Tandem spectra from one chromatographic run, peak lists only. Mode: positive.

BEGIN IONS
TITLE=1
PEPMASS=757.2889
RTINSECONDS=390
125.0019 4
184.0727 100
185.0731 11
575.4943 2
576.5189 3
579.5277 3
711.4336 4
754.5526 5
755.5670 4
END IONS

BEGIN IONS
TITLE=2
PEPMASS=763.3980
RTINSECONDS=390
184.0728 100
185.0768 45
186.0774 56
187.0797 21
188.0820 6
622.5140 8
718.6074 8
747.5775 6
758.5799 5
759.5735 10
761.1706 5
761.5730 5
END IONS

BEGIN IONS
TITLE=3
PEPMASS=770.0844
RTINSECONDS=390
146.9810 2
184.0733 45
185.0750 3
575.4993 3
580.5400 5
597.4842 11
598.4883 9
628.5254 2
721.4739 16
722.4828 12
758.5670 100
759.5715 82
760.5800 6
761.5638 2
END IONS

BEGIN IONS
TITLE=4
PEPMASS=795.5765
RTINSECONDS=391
184.0730 24
185.0761 3
579.5333 89
606.5575 3
623.4988 5
626.5291 2
654.5508 7
747.4905 6
758.5671 4
759.5789 8
760.5612 3
760.5817 2
772.4930 2
778.5558 9
780.5508 8
781.5565 11
782.5614 9
783.5824 3
784.5839 34
785.5841 7
786.5859 5
795.5791 100
END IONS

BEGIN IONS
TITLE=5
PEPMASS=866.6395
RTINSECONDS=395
184.0734 11
808.5856 100
866.6359 18
END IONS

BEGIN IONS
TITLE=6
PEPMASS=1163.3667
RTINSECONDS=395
184.0733 9
758.5684 57
759.5728 10
760.5752 2
782.5722 4
783.5716 4
784.5864 100
785.5882 12
808.5831 3
END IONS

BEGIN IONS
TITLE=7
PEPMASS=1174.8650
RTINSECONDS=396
184.0727 14
623.5020 3
746.5729 14
747.4959 4
747.5664 7
758.5710 44
759.5750 20
760.5834 3
772.5823 6
773.5818 4
780.5506 28
781.5581 18
782.5656 14
783.5737 5
784.5844 100
785.5887 42
786.5892 4
806.5646 70
807.5708 32
808.5855 17
809.5951 3
1174.8572 40
END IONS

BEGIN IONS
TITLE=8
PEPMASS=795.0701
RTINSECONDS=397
184.0733 72
185.0768 13
186.0796 6
601.5245 4
623.4902 3
647.4999 2
721.4842 2
735.4842 3
747.4982 5
758.5673 9
759.5738 9
771.4952 3
780.5521 10
781.5563 10
782.5673 10
783.5704 9
784.5864 67
785.5861 89
786.5927 100
787.5964 64
788.5958 17
795.0594 16
END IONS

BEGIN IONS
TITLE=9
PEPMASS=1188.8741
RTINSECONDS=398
184.0737 10
758.5674 3
759.5761 3
772.5846 3
773.5898 4
784.5840 100
785.5883 56
786.5880 8
806.5651 7
807.5697 11
808.5813 49
809.5883 25
810.5925 4
834.6075 2
1188.8572 14
END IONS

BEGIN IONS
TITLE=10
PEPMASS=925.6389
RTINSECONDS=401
184.0735 16
731.6042 100
925.6355 18
END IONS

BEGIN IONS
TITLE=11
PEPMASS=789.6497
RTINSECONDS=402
184.0730 35
185.0761 2
186.0784 2
606.4936 5
729.5116 2
730.4871 34
731.6063 100
772.5894 4
784.5801 5
END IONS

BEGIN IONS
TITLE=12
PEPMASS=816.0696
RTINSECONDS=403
184.0734 25
757.6354 3
758.5686 100
808.5881 3
809.5824 3
816.0622 11
END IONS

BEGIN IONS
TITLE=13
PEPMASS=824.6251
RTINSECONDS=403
184.0737 14
766.5754 100
824.6182 25
END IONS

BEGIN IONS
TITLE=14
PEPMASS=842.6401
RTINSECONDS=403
184.0735 12
784.5854 100
842.6390 14
END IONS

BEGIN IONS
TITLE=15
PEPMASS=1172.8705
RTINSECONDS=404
184.0728 19
731.6119 15
742.5742 38
743.5770 20
753.5919 13
758.5714 20
759.5773 12
760.5718 10
766.5856 9
767.5794 14
768.5892 20
772.5753 8
784.5847 100
785.5872 48
786.5953 14
792.5903 13
807.5754 8
808.5833 9
810.6077 16
811.5925 7
978.6086 10
1172.8600 40
END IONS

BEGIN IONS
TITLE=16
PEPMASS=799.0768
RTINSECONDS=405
125.0001 3
184.0736 100
185.0765 13
186.0787 5
217.0189 9
411.0477 10
605.0834 5
765.5451 2
766.5656 3
768.5916 8
769.5964 10
770.5986 4
772.5843 42
783.5670 3
784.5872 77
785.6036 5
790.5701 6
792.5926 2
794.6158 3
796.5854 62
797.5709 3
END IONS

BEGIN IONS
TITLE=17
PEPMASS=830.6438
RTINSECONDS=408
184.0739 12
647.5012 3
771.4914 3
772.5862 100
830.6362 18
END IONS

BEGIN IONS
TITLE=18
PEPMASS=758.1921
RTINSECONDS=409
125.0001 3
184.0736 100
185.0764 4
756.1352 2
END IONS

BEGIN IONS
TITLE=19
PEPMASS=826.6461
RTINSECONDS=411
184.0731 15
768.5893 100
826.6396 19
END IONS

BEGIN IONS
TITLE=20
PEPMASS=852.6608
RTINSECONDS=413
184.0736 12
794.6064 100
852.6557 15
END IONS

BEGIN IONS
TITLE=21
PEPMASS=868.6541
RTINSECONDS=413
184.0731 10
810.6009 100
868.6531 18
END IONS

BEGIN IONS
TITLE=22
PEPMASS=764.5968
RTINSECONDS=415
184.0741 13
185.0770 6
186.0786 6
187.0816 2
579.5341 12
623.4980 1
623.5389 2
705.4935 1
760.5924 1
764.5962 100
END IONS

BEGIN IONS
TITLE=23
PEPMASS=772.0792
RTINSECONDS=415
125.0003 3
184.0747 100
185.0780 9
577.5188 2
599.5046 6
600.5063 5
723.4948 8
724.4941 6
760.5837 59
761.5894 46
762.5871 3
766.5782 2
772.0754 12
END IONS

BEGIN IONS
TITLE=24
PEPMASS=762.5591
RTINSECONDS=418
124.9997 3
184.0735 100
185.0767 41
186.0779 17
385.2751 3
760.1440 7
END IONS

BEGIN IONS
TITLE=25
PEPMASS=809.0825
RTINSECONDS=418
124.9990 2
146.9809 2
184.0737 100
185.0768 4
603.5345 4
625.5163 13
626.5222 4
749.5099 13
750.5075 5
786.6047 10
787.6028 11
788.6115 14
789.6070 10
790.6174 3
791.6421 3
809.0818 4
END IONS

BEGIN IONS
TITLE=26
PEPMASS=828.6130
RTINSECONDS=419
184.0735 18
770.6019 17
810.6023 2
811.6015 3
812.6020 1
828.6121 100
END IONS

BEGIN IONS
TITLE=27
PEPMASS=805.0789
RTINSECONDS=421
184.0734 100
185.0739 5
502.3242 12
502.3499 4
504.3320 11
506.3593 22
526.3375 4
603.5477 6
663.4349 7
758.5948 5
782.5729 22
786.5929 33
786.6271 17
787.5676 5
787.6042 30
787.6299 7
788.5936 4
788.6151 12
788.6363 4
789.6394 3
803.4563 7
805.0692 74
END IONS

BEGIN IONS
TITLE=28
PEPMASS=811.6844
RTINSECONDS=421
86.0975 3
125.0000 7
184.0732 100
185.0759 41
524.3697 3
525.3735 3
809.0005 17
END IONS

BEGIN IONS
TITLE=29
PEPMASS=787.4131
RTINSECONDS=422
86.0978 4
125.0002 10
184.0733 100
184.9629 5
185.0759 34
524.3690 4
525.3740 4
604.5370 2
785.0771 18
END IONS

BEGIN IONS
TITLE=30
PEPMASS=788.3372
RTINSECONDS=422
86.0976 2
124.9999 6
184.0731 100
185.0760 40
186.0779 15
786.0723 6
END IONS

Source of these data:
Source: Homo sapiens
Run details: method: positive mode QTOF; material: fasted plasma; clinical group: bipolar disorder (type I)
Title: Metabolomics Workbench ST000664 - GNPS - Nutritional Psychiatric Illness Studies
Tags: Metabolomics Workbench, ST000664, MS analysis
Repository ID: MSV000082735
